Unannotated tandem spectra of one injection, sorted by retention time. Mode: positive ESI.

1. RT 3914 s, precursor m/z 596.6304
#m/z	интенсивность
300.375	27.1
328.398	32.4
356.425	30.7
577.669	32.8
578.676	100.0
579.661	39.4

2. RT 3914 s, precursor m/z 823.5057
#m/z	интенсивность
184.040	91.6
185.019	12.5
340.067	2.3
361.313	1.4
449.489	1.8
462.418	10.7
463.331	12.0
536.528	2.2
567.398	1.7
682.703	2.7
697.668	1.4
763.640	2.4
765.617	2.4
767.530	7.1
778.758	1.7
804.831	4.3
806.247	100.0
806.923	3.6

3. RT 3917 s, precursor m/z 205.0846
#m/z	интенсивность
81.060	2.2
113.095	2.7
149.014	100.0
161.109	2.4
163.192	2.3
163.957	11.6
181.921	1.4
187.192	5.8
187.912	1.6

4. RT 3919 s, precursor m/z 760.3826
#m/z	интенсивность
184.050	100.0
281.063	3.6
282.011	2.1
392.361	2.9
431.133	2.0
503.064	2.4
504.126	2.5
505.174	4.9
619.655	6.6
685.680	2.3
699.743	5.3
700.667	4.2
701.782	2.4
704.738	2.1
723.640	2.0
741.762	18.0
742.740	16.7
743.614	2.8

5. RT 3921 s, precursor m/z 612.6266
#m/z	интенсивность
151.191	1.4
155.184	1.2
191.211	1.7
262.282	100.0
264.306	6.0
355.081	1.7
356.244	2.1
357.139	4.8
368.425	7.9
507.657	1.3
524.536	1.6
529.688	1.8
547.676	3.2
559.765	2.1
577.627	2.9
593.842	2.2
594.699	11.5
595.563	6.7

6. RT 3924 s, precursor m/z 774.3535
#m/z	интенсивность
184.053	45.9
390.273	9.3
500.367	13.6
501.521	6.2
589.571	5.0
601.567	4.8
632.966	8.8
633.687	100.0
713.721	16.1
714.872	11.9
715.781	7.0
716.801	5.2
717.735	7.1
731.672	5.6
737.904	5.7
738.759	6.8
755.785	53.1
756.795	53.0

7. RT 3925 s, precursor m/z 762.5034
#m/z	интенсивность
184.055	100.0
185.007	9.9
393.382	16.8
534.589	9.3
535.647	9.3
577.574	97.0
619.596	4.9
621.724	13.1
699.752	5.5
701.815	15.9
702.726	22.4
704.763	10.2
717.821	8.7
727.065	6.5
727.861	37.5
743.867	26.0
744.803	52.8
745.777	47.4

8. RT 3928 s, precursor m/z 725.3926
#m/z	интенсивность
333.315	31.1
339.882	27.0
351.315	100.0
364.251	12.5
365.266	8.2
459.342	4.2
513.337	7.8
515.381	6.3
539.380	12.1
627.598	5.1
651.530	9.8
667.801	5.2
669.465	79.6
689.750	3.9
697.689	7.9
706.814	21.0
707.657	90.8
708.407	61.8

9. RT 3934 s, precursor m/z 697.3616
#m/z	интенсивность
305.362	12.9
311.339	16.5
323.372	65.4
340.005	13.9
355.310	13.0
356.414	75.5
357.311	28.7
413.260	11.1
427.361	10.6
429.380	9.3
585.551	7.4
639.621	12.6
640.600	27.4
641.565	52.6
669.792	5.7
678.703	53.6
679.706	100.0
680.436	46.3

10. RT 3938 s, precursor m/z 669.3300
#m/z	интенсивность
264.267	62.3
265.252	25.4
282.278	100.0
300.288	88.5
318.299	31.9
324.361	83.3
352.392	60.4
368.387	34.7
482.491	53.6
496.506	50.1
510.522	59.6
524.538	73.8
538.553	82.9
552.569	90.0
566.585	92.2
580.600	78.2
594.616	43.5
650.630	73.5

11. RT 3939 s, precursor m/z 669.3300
#m/z	интенсивность
295.281	2.3
324.400	4.6
352.411	3.5
482.562	2.4
496.664	2.4
510.606	2.6
524.536	4.7
538.625	4.5
552.679	4.3
553.736	1.8
566.679	3.6
567.669	2.0
580.724	3.8
594.743	2.0
632.723	6.4
633.724	4.4
650.750	100.0
651.722	78.1

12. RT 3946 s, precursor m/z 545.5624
#m/z	интенсивность
121.119	4.3
123.133	5.6
125.131	3.4
137.138	4.0
149.175	5.0
151.148	2.9
153.193	2.3
163.208	3.1
165.213	2.9
167.134	15.4
177.200	6.6
191.208	16.3
233.277	5.6
275.328	2.6
487.578	9.2
501.567	2.9
527.607	100.0
528.539	30.6

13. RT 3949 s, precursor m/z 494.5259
#m/z	интенсивность
370.420	79.7
439.233	87.3
476.570	100.0

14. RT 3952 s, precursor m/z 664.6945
#m/z	интенсивность
309.311	8.3
337.324	11.5
365.439	1.0
551.405	3.6
552.379	11.7
604.773	1.1
606.843	2.2
607.624	15.8
608.456	100.0
609.530	1.4
619.758	1.2
628.685	2.1
629.597	7.0
632.724	1.1
646.741	34.6
647.670	14.1

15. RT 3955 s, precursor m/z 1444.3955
#m/z	интенсивность
341.058	21.1
355.137	44.5
357.113	16.0
371.140	16.5
429.184	60.1
430.257	20.5
431.148	18.4
503.030	25.1
504.078	16.2
505.240	19.9
844.289	18.3
869.522	16.8
949.361	17.7
1407.220	19.6
1408.630	47.5
1409.331	100.0
1426.221	68.1
1427.065	15.8

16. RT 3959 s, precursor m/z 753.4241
#m/z	интенсивность
265.274	1.4
339.996	21.0
361.441	33.4
379.322	100.0
380.369	1.1
392.438	1.0
393.346	1.9
396.341	1.1
696.639	3.0
697.584	4.4
734.024	1.2
734.950	4.8
736.245	45.2

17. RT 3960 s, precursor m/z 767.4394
#m/z	интенсивность
279.238	1.1
340.039	17.4
374.803	2.1
375.411	34.0
393.437	100.0
647.766	1.1
693.744	1.2
709.107	1.5
710.686	1.2
711.720	6.3
747.684	1.3
749.031	4.4
750.257	44.4

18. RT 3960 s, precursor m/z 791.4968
#m/z	интенсивность
184.116	4.0
319.372	1.3
322.000	19.5
417.471	49.6
434.016	2.0
435.453	100.0
436.347	1.6
605.598	11.0
606.634	77.1
648.868	2.5
649.777	9.6
650.718	6.9
693.747	1.7
731.764	1.2
735.643	1.3
772.940	4.4
773.960	13.8
774.581	19.0

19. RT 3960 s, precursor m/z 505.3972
#m/z	интенсивность
137.137	13.5
151.120	21.2
181.108	3.2
193.241	10.8
207.235	9.7
249.234	3.7
265.324	4.4
267.222	3.5
281.320	3.2
291.213	3.7
333.297	3.2
347.329	3.7
361.280	4.0
379.403	8.7
407.491	5.4
421.471	8.0
449.650	8.2
487.559	100.0

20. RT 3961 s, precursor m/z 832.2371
#m/z	интенсивность
124.999	3.8
147.065	6.1
149.044	15.5
184.073	100.0
185.076	13.3
221.084	24.9
225.042	8.6
239.094	6.7
266.998	6.2
281.050	25.6
285.009	10.4
299.061	17.0
341.016	14.1
344.976	4.2
355.069	51.1
359.027	8.4
400.983	7.2
415.035	11.4

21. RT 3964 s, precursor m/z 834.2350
#m/z	интенсивность
147.065	19.6
149.044	51.3
184.073	47.2
221.083	73.6
225.042	23.2
239.094	19.8
266.998	17.0
281.050	64.3
282.051	18.6
283.047	23.1
285.008	27.8
299.061	38.9
341.016	27.5
355.069	100.0
356.069	49.9
357.066	63.9
359.027	17.0
417.033	18.5

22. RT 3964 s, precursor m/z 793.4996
#m/z	интенсивность
184.083	6.6
321.930	29.6
323.033	16.1
324.001	17.6
417.393	61.9
418.465	37.4
419.414	41.7
434.804	7.3
435.440	100.0
436.454	94.2
437.461	99.3
493.468	8.1
608.645	10.7
652.633	9.0
737.619	7.6
774.852	27.3
775.769	51.0
776.512	49.0

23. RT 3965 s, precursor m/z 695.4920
#m/z	интенсивность
95.085	1.2
123.116	1.2
210.014	1.3
254.040	100.0
352.392	2.0
382.367	1.5
583.426	1.5
639.487	4.3
676.700	1.4
677.701	1.5

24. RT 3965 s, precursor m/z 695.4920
#m/z	интенсивность
209.981	2.3
254.020	100.0
639.529	8.2
676.755	5.2
677.739	11.8
678.681	8.5

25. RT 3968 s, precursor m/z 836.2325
#m/z	интенсивность
149.044	38.8
184.073	60.9
221.083	56.5
222.084	23.4
223.080	26.6
281.050	33.3
282.050	24.7
283.047	34.7
299.060	21.8
301.058	25.2
343.014	20.8
355.069	52.6
356.069	49.6
357.066	100.0
358.067	32.5
359.062	26.0
361.024	20.3
417.033	21.9

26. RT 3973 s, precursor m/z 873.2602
#m/z	интенсивность
184.043	47.4
185.038	9.2
309.258	10.1
590.580	14.0
599.648	17.5
617.660	12.1
687.730	30.5
688.708	100.0
741.895	9.1
812.922	19.2
813.828	38.0
814.918	15.8
815.908	13.9
817.812	17.3
826.934	9.3
837.972	16.1
854.943	96.3
855.944	90.2

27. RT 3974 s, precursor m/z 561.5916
#m/z	интенсивность
123.086	7.9
137.131	5.7
151.092	5.0
165.167	8.6
193.153	4.9
267.322	4.4
309.270	5.8
351.333	5.2
393.353	8.6
435.479	7.8
477.533	15.1
503.527	27.4
505.611	6.2
519.527	11.2
525.548	7.2
542.617	5.3
543.568	100.0
544.530	9.5

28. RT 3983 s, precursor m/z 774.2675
#m/z	интенсивность
147.065	11.5
149.044	31.5
184.073	100.0
207.031	14.9
221.083	74.3
222.084	19.5
223.080	21.0
225.042	40.3
226.043	9.5
227.038	9.2
239.094	21.6
281.050	22.6
282.051	9.1
283.047	10.5
295.102	15.7
296.103	6.5
299.061	15.0
301.057	8.2

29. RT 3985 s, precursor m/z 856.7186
#m/z	интенсивность
184.049	66.1
592.485	1.6
715.705	100.0
796.838	1.7
797.865	1.1
837.815	2.0
838.850	6.8

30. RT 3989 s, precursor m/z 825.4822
#m/z	интенсивность
97.960	1.3
124.999	2.8
137.131	1.5
154.991	1.1
184.073	91.4
185.076	9.6
185.954	1.1
237.166	1.2
238.125	1.1
264.266	1.6
288.747	1.1
451.450	3.2
587.290	9.3
643.354	7.8
657.366	11.1
713.429	100.0
767.714	1.3
769.492	69.9

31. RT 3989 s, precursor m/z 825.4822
#m/z	интенсивность
184.103	3.8
451.496	66.1
699.508	5.5
713.628	5.7
765.637	1.7
766.845	2.6
767.902	2.8
769.588	72.2
770.256	1.4
789.670	1.0
806.412	3.2
807.229	8.4
808.421	100.0

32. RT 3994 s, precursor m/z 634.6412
#m/z	интенсивность
264.314	29.0
265.298	38.8
266.260	13.8
282.256	3.2
283.291	3.8
284.294	1.8
368.426	1.5
369.401	2.8
603.693	2.3
604.653	14.5
614.806	2.4
615.946	14.7
616.668	100.0
617.414	2.9

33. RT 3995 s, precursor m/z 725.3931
#m/z	интенсивность
333.315	32.9
339.985	26.5
351.322	100.0
361.313	6.1
364.320	11.5
365.264	7.9
594.753	13.4
627.667	4.8
665.665	5.4
666.600	5.5
667.680	13.7
668.628	9.1
669.638	30.0
690.723	4.8
697.755	5.7
706.833	32.4
707.719	72.5
708.402	73.1

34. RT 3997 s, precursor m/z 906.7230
#m/z	интенсивность
184.015	100.0
358.342	7.0
536.651	7.9
575.551	8.2
589.601	6.7
615.505	8.3
617.713	5.2
620.696	11.4
723.744	5.2
765.910	9.9
848.949	6.2
853.853	10.9
855.904	38.3
871.850	23.9
872.945	5.9
888.015	8.6
888.944	30.1
889.979	7.1

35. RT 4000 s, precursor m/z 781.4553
#m/z	интенсивность
277.232	1.1
291.321	1.3
305.299	1.4
340.006	17.0
389.412	40.3
407.406	100.0
725.622	5.4
746.713	1.5
762.040	1.1
762.862	2.4
763.735	11.0
764.439	21.6

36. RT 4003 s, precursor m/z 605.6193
#m/z	интенсивность
149.107	4.0
151.089	2.5
191.187	6.0
233.191	3.6
265.238	4.4
338.349	2.3
479.533	2.5
492.545	2.4
520.561	2.5
529.572	3.2
531.610	2.3
535.573	2.2
547.583	6.1
549.494	5.0
569.615	31.6
586.571	7.4
587.617	100.0
588.531	4.4

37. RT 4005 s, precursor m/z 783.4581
#m/z	интенсивность
293.340	2.0
306.377	1.7
307.298	2.7
339.966	17.8
340.942	8.8
342.077	11.8
389.412	39.8
390.425	28.7
391.380	31.5
407.344	100.0
408.415	68.9
409.417	77.0
410.077	1.9
725.785	2.2
764.062	2.2
764.893	7.7
765.607	23.6
766.402	63.2

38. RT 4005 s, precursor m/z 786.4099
#m/z	интенсивность
95.085	1.7
97.100	1.2
109.101	1.8
123.116	1.5
124.999	3.8
184.072	100.0
313.272	9.4
338.329	1.0
339.286	1.7
395.350	7.2
474.370	1.2
786.411	13.3

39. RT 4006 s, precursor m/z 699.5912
#m/z	интенсивность
251.310	1.1
253.299	1.1
269.266	6.1
357.277	49.3
375.272	16.1
385.310	2.5
411.290	1.6
429.321	100.0
447.306	3.2
641.806	1.1
681.032	5.8
681.663	47.5

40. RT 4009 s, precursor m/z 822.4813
#m/z	интенсивность
184.066	54.3
387.194	6.2
467.399	46.3
493.541	7.5
495.407	59.3
521.503	47.7
523.521	27.1
549.540	73.1
577.571	30.2
605.695	100.0
633.889	20.0
681.720	6.9
728.609	5.9
762.912	5.9
786.928	8.0
787.856	20.8
805.043	68.6
805.856	10.6

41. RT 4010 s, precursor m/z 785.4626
#m/z	интенсивность
184.057	7.9
340.045	4.2
341.091	6.0
342.052	12.6
343.055	5.7
390.460	17.1
391.448	37.4
408.439	52.5
409.423	100.0
410.454	18.6
411.446	15.8
725.738	5.3
726.774	3.7
727.797	8.1
749.879	6.3
766.913	10.4
767.760	52.6
768.426	60.7

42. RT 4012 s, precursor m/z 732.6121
#m/z	интенсивность
97.100	3.0
102.984	17.2
109.101	3.1
111.116	2.3
120.995	62.4
123.115	2.6
124.999	2.0
140.143	2.5
154.099	1.4
175.202	1.4
184.073	100.0
193.015	10.3
211.025	1.8
219.073	1.4
410.751	1.5
517.876	1.6
676.588	3.0
714.711	4.0

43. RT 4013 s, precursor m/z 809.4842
#m/z	интенсивность
95.085	6.2
97.101	3.7
123.079	4.6
167.045	3.0
184.073	100.0
185.076	8.7
186.077	4.3
248.757	3.4
251.794	3.3
363.171	10.1
375.172	6.9
377.279	3.0
390.409	3.5
524.585	5.6
614.535	3.7
669.631	3.3
697.523	7.9
753.588	4.2

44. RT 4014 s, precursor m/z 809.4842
#m/z	интенсивность
184.141	35.4
363.197	14.9
419.203	19.6
453.409	12.0
475.331	20.4
524.638	20.5
535.445	10.6
667.745	31.5
668.747	46.4
697.658	18.5
749.819	15.0
751.935	10.9
752.716	35.3
753.738	100.0
773.894	16.9
790.922	42.6
791.891	96.7
792.741	16.6

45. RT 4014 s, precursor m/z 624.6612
#m/z	интенсивность
267.315	17.0
268.300	16.1
300.362	52.6
324.386	19.9
325.375	3.0
328.384	3.1
356.434	100.0
357.415	6.9
589.740	3.0
605.717	8.6
606.702	21.9
607.773	6.0

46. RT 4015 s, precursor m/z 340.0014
#m/z	интенсивность
91.008	10.4
104.016	4.1
105.024	9.6
107.054	2.2
118.991	2.0
121.019	6.1
124.022	3.7
130.991	100.0
168.988	2.1
196.982	12.4
216.989	3.1
218.984	8.7
230.020	7.9
248.011	3.3
263.011	3.3
276.042	65.3
309.993	2.4
340.003	58.1

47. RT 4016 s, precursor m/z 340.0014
#m/z	интенсивность
104.054	18.6
124.097	1.5
131.093	3.5
169.020	1.7
197.081	5.3
219.010	15.6
226.258	1.5
263.053	27.4
266.181	1.4
276.089	100.0
280.205	3.8
280.836	1.7
282.337	2.8
284.305	1.5
296.195	2.1
305.372	1.7
322.348	22.9
323.314	2.6

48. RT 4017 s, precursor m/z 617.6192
#m/z	интенсивность
267.256	9.6
281.240	10.1
295.229	8.4
309.276	12.3
323.285	12.8
337.349	9.6
351.325	11.8
365.326	12.3
379.368	8.5
393.376	10.9
407.380	12.6
435.446	9.4
449.422	10.8
477.376	9.7
491.523	8.5
561.564	8.2
581.617	9.5
599.659	100.0

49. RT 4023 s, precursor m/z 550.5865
#m/z	интенсивность
256.309	2.9
270.336	1.2
284.340	100.0
300.369	4.8
312.359	3.7
531.627	1.3
532.644	7.3
533.732	1.9

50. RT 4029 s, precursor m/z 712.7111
#m/z	интенсивность
411.464	13.1
412.412	22.3
413.375	22.2
439.414	7.8
467.449	7.8
495.549	10.1
522.456	11.9
523.523	16.6
551.542	14.3
600.654	7.4
611.816	16.5
629.830	14.1
654.879	9.1
655.765	10.2
656.617	100.0
677.766	9.1
694.705	58.3
695.782	26.9

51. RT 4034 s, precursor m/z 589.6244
#m/z	интенсивность
137.164	4.6
151.113	8.9
165.211	4.2
193.208	7.8
265.210	3.3
277.327	2.3
295.326	2.6
337.388	2.6
365.419	2.2
379.397	2.1
463.470	2.4
531.578	3.5
533.596	3.6
547.660	3.2
551.630	4.6
553.641	6.9
571.633	100.0
572.672	8.5

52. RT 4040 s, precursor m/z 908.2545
#m/z	интенсивность
147.065	5.3
149.044	13.8
184.073	100.0
185.076	8.9
221.083	20.9
225.042	9.4
281.050	13.3
285.008	6.5
299.061	8.5
341.016	17.8
342.017	8.1
343.014	9.0
355.069	20.2
356.069	9.4
357.066	10.8
359.027	11.5
360.028	5.2
361.025	6.0

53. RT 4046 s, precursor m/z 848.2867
#m/z	интенсивность
124.999	7.6
147.065	17.1
149.044	40.3
184.072	100.0
185.076	13.9
207.032	22.5
221.083	68.6
222.084	17.8
223.080	14.6
225.042	46.7
226.042	11.2
227.038	9.8
239.094	20.8
281.050	27.1
282.051	8.0
283.047	11.9
299.060	15.1
300.062	7.5

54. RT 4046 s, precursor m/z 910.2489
#m/z	интенсивность
149.044	9.9
184.073	100.0
185.076	12.2
221.084	10.2
222.084	4.5
223.080	5.2
225.043	5.2
281.050	5.4
283.047	4.5
341.016	8.5
342.017	6.4
343.014	9.4
355.068	9.0
356.068	6.4
357.065	12.1
358.067	4.8
359.029	4.6
361.024	5.7

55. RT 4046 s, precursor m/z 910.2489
#m/z	интенсивность
281.149	10.9
340.995	11.9
341.964	9.8
342.992	18.3
355.075	35.1
356.028	24.4
357.038	46.7
358.143	11.3
359.095	19.1
429.087	41.4
430.084	48.1
431.095	100.0
432.064	48.4
433.078	32.1
858.912	11.4
874.830	12.4
892.013	39.9
892.980	34.4

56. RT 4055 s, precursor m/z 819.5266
#m/z	интенсивность
184.109	2.5
263.263	1.6
305.289	1.2
321.962	19.1
333.399	1.4
361.404	1.1
389.466	1.2
445.450	57.1
462.515	3.8
463.470	100.0
634.658	3.6
678.726	1.3
800.704	3.8
801.954	10.8
802.594	13.0

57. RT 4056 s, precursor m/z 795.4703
#m/z	интенсивность
184.046	3.2
263.221	1.2
305.361	1.3
319.360	1.2
333.390	1.2
339.933	15.9
393.367	3.4
403.412	45.9
420.112	2.7
421.394	100.0
493.493	1.8
654.627	2.4
736.708	1.3
737.783	1.3
738.679	3.1
739.688	6.3
776.982	8.0
778.189	40.6

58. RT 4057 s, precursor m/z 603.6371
#m/z	интенсивность
137.144	3.4
151.122	4.6
265.306	13.2
321.332	5.1
351.404	3.8
435.457	4.6
463.484	4.2
477.666	4.5
519.625	5.8
529.699	5.3
545.616	8.4
547.589	4.8
557.714	4.5
561.597	6.0
567.700	8.0
584.790	6.5
585.679	100.0
586.747	6.1

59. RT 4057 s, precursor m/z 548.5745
#m/z	интенсивность
151.124	6.3
280.333	10.2
282.332	5.4
292.273	10.7
296.365	12.5
308.309	13.3
336.312	4.4
422.382	6.3
478.522	4.3
490.516	7.8
518.617	16.9
520.718	5.3
529.910	8.5
530.609	100.0
531.573	50.4

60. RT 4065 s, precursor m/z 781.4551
#m/z	интенсивность
291.353	1.4
293.343	1.8
333.344	2.0
340.007	16.9
389.424	38.5
390.384	1.4
393.268	1.5
407.443	100.0
408.109	3.2
669.711	1.6
724.986	2.4
725.706	10.3
745.850	1.8
746.823	4.9
762.324	2.4
763.075	8.6
763.859	17.3
764.516	24.4

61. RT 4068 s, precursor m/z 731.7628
#m/z	интенсивность
165.077	3.8
179.113	5.1
193.185	13.0
207.242	3.5
311.325	29.4
312.343	23.4
585.728	2.8
587.721	2.8
671.891	7.0
673.736	3.2
675.672	6.6
685.919	6.7
686.848	2.8
687.790	6.3
695.839	22.5
701.817	2.9
713.790	100.0
714.724	22.4

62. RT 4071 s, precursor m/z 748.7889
#m/z	интенсивность
184.049	29.3
364.308	8.6
385.315	4.9
449.412	7.2
492.561	4.3
605.772	4.3
607.656	7.3
685.852	5.0
688.776	4.4
690.800	7.4
692.178	5.7
692.808	9.6
701.981	5.8
703.887	4.3
712.798	10.3
713.753	21.1
730.822	78.6
731.800	100.0

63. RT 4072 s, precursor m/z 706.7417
#m/z	интенсивность
184.065	11.4
262.279	2.8
339.368	2.2
580.475	2.9
633.025	2.5
643.638	3.5
646.771	3.9
648.800	8.5
650.749	2.3
660.751	3.7
661.783	3.0
670.750	6.0
671.807	5.1
672.872	2.1
674.714	3.2
688.791	100.0
689.775	49.8
690.446	2.2

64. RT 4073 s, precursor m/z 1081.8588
#m/z	интенсивность
557.131	11.2
669.608	10.6
781.351	30.6
893.664	13.2
949.981	8.3
970.058	8.0
994.121	8.4
1007.957	7.7
1020.213	9.4
1022.022	31.9
1023.451	16.5
1024.163	8.8
1044.772	9.9
1046.201	16.0
1063.139	19.3
1064.103	100.0
1065.043	9.2
1072.899	21.4

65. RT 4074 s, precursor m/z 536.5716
#m/z	интенсивность
254.302	12.1
270.281	74.6
280.282	13.5
281.068	9.9
282.298	22.4
296.355	5.4
298.309	100.0
308.332	15.3
326.339	53.1
492.551	13.7
500.485	8.6
502.912	13.1
518.572	66.6
519.376	61.0

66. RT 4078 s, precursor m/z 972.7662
#m/z	интенсивность
353.228	13.3
355.248	12.4
383.233	22.1
399.280	8.7
437.343	16.2
438.439	9.0
439.380	42.6
465.368	12.8
467.354	100.0
483.405	25.7
495.439	8.2
609.497	24.7
637.461	11.5
770.614	11.7
796.575	16.1
814.680	22.4
830.786	10.8
938.650	12.6

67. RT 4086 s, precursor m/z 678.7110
#m/z	интенсивность
352.393	3.2
353.396	0.8
356.388	0.6
366.372	3.1
367.376	0.8
660.700	2.6
661.703	1.5
662.716	1.1
678.710	100.0

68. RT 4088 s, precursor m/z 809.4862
#m/z	интенсивность
291.323	1.7
305.335	1.8
319.382	1.9
339.953	13.3
417.435	48.7
434.210	1.6
435.439	100.0
753.526	2.9
790.540	3.6
791.927	14.0
792.558	12.2

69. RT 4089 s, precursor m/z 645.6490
#m/z	интенсивность
95.085	40.8
97.101	31.9
109.101	59.2
111.116	31.6
113.059	14.8
121.101	10.0
123.116	60.9
125.132	11.1
137.096	10.3
137.132	51.5
149.132	10.9
151.148	27.1
155.106	16.4
165.163	16.8
179.179	14.3
183.137	18.0
627.642	16.5
645.642	100.0

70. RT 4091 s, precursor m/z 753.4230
#m/z	интенсивность
95.085	1.5
97.101	1.3
109.101	2.0
123.116	1.4
340.004	1.4
585.440	9.8
640.487	3.3
641.503	100.0
696.553	8.6
697.563	50.2

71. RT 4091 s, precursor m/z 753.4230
#m/z	интенсивность
340.015	1.6
361.340	2.8
379.350	6.7
393.314	1.0
622.728	1.4
641.572	9.5
695.735	2.9
696.734	30.6
697.617	100.0
734.792	2.4
735.720	4.7
736.514	2.9

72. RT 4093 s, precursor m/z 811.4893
#m/z	интенсивность
279.238	2.0
308.356	2.1
322.381	3.8
340.013	12.2
341.027	4.1
342.087	11.2
417.415	42.1
419.508	57.3
435.410	100.0
436.466	64.8
437.450	90.1
453.437	2.3
753.786	2.4
754.745	2.2
766.785	2.2
792.762	4.2
793.678	16.7
794.548	45.5

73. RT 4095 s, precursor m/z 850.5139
#m/z	интенсивность
95.085	1.9
124.999	2.4
131.098	1.5
145.922	1.4
169.813	1.2
169.819	1.2
184.072	100.0
224.743	1.5
338.362	1.5
348.781	1.7
401.803	1.3
630.339	1.8
673.003	1.5
738.556	2.0
794.631	2.9
832.824	1.6
834.215	1.7

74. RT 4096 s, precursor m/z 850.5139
#m/z	интенсивность
184.030	20.9
467.513	14.5
495.543	23.7
549.482	38.9
551.538	16.7
563.697	13.7
577.631	34.0
579.465	13.1
607.704	10.2
633.606	17.7
661.703	24.8
787.985	10.6
793.986	12.6
794.852	57.9
815.868	39.2
831.881	26.7
832.887	100.0
833.887	30.1

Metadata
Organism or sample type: Homo sapiens
Mass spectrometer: LTQ Orbitrap Velos
Preparation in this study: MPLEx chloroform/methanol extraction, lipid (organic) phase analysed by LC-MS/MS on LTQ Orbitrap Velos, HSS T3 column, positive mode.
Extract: MPLEx chloroform phase (lipids)
Time: 36 h
Material: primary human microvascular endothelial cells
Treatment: icMERS-CoV infection
Method: lipidomics, positive mode, HSS T3 column, LTQ Orbitrap Velos
Data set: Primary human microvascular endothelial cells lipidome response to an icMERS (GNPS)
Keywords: omics, lipidomics, MERS-CoV
